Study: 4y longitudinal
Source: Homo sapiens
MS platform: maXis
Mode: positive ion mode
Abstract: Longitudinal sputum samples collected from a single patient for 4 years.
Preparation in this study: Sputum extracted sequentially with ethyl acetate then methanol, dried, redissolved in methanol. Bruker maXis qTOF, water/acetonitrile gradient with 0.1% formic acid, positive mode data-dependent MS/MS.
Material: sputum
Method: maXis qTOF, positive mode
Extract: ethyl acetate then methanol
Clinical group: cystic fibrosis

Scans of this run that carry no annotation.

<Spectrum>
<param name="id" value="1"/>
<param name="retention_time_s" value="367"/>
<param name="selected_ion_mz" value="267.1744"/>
<mz>98.9849 116.9343 116.9709 116.9860 118.9226 125.9870 133.0668 134.9422 136.9098 136.9331 136.9913 142.9718 147.9185 149.8953 152.9541 182.9083 185.9055 193.1079 200.8786 203.0224 209.1074 210.9678 213.9295 220.9136 228.9755 230.9251 237.1053 240.8928</mz>
<intensity>100 32 25 24 18 29 36 20 20 16 14 17 21 29 26 19 26 19 28 31 25 16 28 19 25 6 17 7</intensity>
</Spectrum>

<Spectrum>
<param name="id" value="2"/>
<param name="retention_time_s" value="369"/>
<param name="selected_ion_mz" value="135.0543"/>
<mz>88.9536 94.0630 97.9551 106.9670 107.0772 110.9734 115.9689 116.9345 120.0819 121.0895 124.9749 125.9714</mz>
<intensity>40 21 46 56 40 29 61 98 59 64 100 54</intensity>
</Spectrum>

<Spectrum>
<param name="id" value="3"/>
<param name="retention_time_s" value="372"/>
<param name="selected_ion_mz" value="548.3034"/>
<mz>95.0849 106.0499 109.1039 120.9662 129.0366 145.1048 161.9890 184.0731 189.9817 195.0043 207.9995 210.0076 242.0466 246.9882 264.9858 282.0320 289.2628 295.1914 303.2920 339.2901 340.2954 363.2938 364.3054 365.3116 366.7921 389.0007 394.3692 400.1168 444.2618 453.8521 459.2509 473.1986 474.2093 475.1991 478.8634 530.9305</mz>
<intensity>8 9 10 18 10 10 8 17 8 10 100 8 8 7 7 13 18 8 11 34 20 33 14 8 10 10 10 8 8 11 8 18 11 9 8 9</intensity>
</Spectrum>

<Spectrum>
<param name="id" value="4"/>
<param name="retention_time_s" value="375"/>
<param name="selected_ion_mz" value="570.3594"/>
<mz>95.0092 104.1077 106.0499 117.0678 125.0016 135.0046 146.9784 157.0997 175.1096 184.0741 205.1291 209.0959 256.9229 300.9017 316.2445 341.1071 362.8843 364.2998 371.1758 384.2617 394.4641 416.4386 419.8571 431.5060 444.8524 458.8604 461.2124 471.5143 472.8263 476.8317 480.2022 481.2278 482.2227 497.1786 506.8280 560.8406</mz>
<intensity>12 52 17 15 12 15 17 16 19 100 11 11 11 15 11 15 15 12 12 19 12 12 14 12 14 14 12 17 18 12 12 22 16 14 12 16</intensity>
</Spectrum>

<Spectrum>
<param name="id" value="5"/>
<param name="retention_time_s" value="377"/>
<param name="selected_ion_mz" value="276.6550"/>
<mz>104.1060 105.1113 112.9905 136.9331 148.0395 158.0415 159.0439 162.9502 163.8102 184.0730 186.0901 192.9575 198.9398 198.9600 199.9713 200.0923 210.9716 212.9162 212.9478 213.9282 214.2469 216.9413 222.0183 231.9364 232.9316 240.0962 244.9064 245.9447 250.9323 261.9525 269.9265</mz>
<intensity>45 18 22 18 25 22 24 19 22 100 18 44 21 21 20 22 38 21 29 27 22 24 20 22 20 19 18 21 21 19 18</intensity>
</Spectrum>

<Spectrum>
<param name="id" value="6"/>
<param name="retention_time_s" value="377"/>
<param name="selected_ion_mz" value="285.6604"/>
<mz>104.1080 112.9913 125.0025 131.0030 140.9185 149.0097 150.0391 154.9419 158.0358 162.9486 169.0448 172.9498 180.9600 184.0759 192.9557 207.9176 210.9717 214.0256 215.9896 222.0302 222.9118 234.9955 240.0990 247.0602 250.8819 251.9137 252.9509 255.9994 258.0512 259.1506 269.9167 270.9247 276.0459 280.9365</mz>
<intensity>100 90 20 27 30 16 45 33 19 31 19 16 20 96 30 17 31 20 19 24 16 31 27 17 16 17 24 16 20 16 19 22 16 22</intensity>
</Spectrum>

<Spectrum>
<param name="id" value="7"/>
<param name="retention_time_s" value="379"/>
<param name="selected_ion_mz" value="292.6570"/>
<mz>104.1081 121.1077 133.9775 134.9399 143.0766 145.9764 158.0215 158.0390 180.9568 184.0745 185.0896 189.8802 197.9361 200.0163 207.9033 210.9654 229.9976 230.9372 238.0348 240.1055 240.9113 241.0075 241.0596 242.9978 244.0258 252.1317 254.1043 258.9142 260.9195 261.9171 262.0717 266.2768 268.9041 280.3246 281.0881 289.9423</mz>
<intensity>50 51 58 68 63 60 60 58 49 100 49 59 53 59 58 51 57 69 48 67 49 51 50 48 64 58 53 56 52 55 53 52 61 49 53 53</intensity>
</Spectrum>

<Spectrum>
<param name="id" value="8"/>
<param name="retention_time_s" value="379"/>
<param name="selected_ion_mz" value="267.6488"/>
<mz>107.0957 112.9915 118.9226 119.0855 123.1284 125.0038 131.0223 134.9397 136.0054 142.0168 149.0121 154.9444 159.0364 162.9522 172.9488 180.9576 181.9594 184.0743 185.9109 187.9135 192.9558 199.8925 199.9966 204.9268 205.9565 210.9216 221.9265 223.1645 224.0979 226.9363 234.9559 235.9269 236.9797 238.9384 256.0050 258.0503</mz>
<intensity>28 71 25 19 20 17 17 24 18 32 19 18 18 35 22 39 22 100 24 17 32 21 19 20 31 23 23 22 22 19 18 21 18 24 24 19</intensity>
</Spectrum>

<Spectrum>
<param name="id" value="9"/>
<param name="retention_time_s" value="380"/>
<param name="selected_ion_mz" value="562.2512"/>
<mz>184.0756 226.0786 228.9785 236.0095 265.2645 274.1248 277.1481 337.1014 339.2130 339.2937 348.7693 355.1502 385.0736 401.8464 414.8805 425.1999 425.3148 434.8363 441.2258 457.2103 458.2161 466.2079 470.7367 475.2169 476.2205 476.3234 480.2362 480.9212 481.0565 492.7244 493.2324 498.2213 503.2232 532.2462 533.2535 560.3882</mz>
<intensity>10 7 8 8 8 7 11 8 11 8 10 9 8 8 9 8 9 9 9 60 18 9 8 100 32 9 10 9 8 7 9 8 9 11 9 9</intensity>
</Spectrum>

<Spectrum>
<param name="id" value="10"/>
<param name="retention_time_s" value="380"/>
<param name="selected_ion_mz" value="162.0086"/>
<mz>97.9571 97.9946 101.9503 102.9555 107.9646 116.9332 120.9387 122.0949 134.0968 134.9376 135.1053 142.9837 144.0662 144.0901 146.0901 156.9600 158.9674</mz>
<intensity>27 28 18 27 20 21 23 29 100 23 26 30 19 23 42 28 25</intensity>
</Spectrum>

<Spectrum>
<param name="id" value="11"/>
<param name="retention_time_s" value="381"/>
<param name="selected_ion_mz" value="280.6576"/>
<mz>104.1057 107.0875 112.9893 118.9218 125.0010 126.0026 135.9521 136.9323 152.0399 154.9421 161.9684 162.9454 165.0403 166.0639 172.9528 174.9487 178.9465 181.0283 184.0750 185.0753 192.9557 197.0467 198.9707 210.9693 228.9795 239.1230 240.1030 258.0403</mz>
<intensity>18 9 9 24 23 9 8 100 9 41 10 11 9 21 15 13 10 15 34 8 54 9 8 37 35 8 36 9</intensity>
</Spectrum>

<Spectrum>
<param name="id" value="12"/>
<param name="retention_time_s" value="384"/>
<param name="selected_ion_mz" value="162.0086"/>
<mz>88.9519 97.9611 98.9960 101.9543 107.0699 107.0916 115.9700 120.9540 121.0876 122.9496 131.0588 133.9775 134.0964 134.9442 135.0162 135.1018 136.9424 136.9727 146.0822 153.9575 154.9444 156.9625</mz>
<intensity>59 50 53 48 100 69 59 37 88 45 52 53 60 57 23 44 55 48 53 54 49 50</intensity>
</Spectrum>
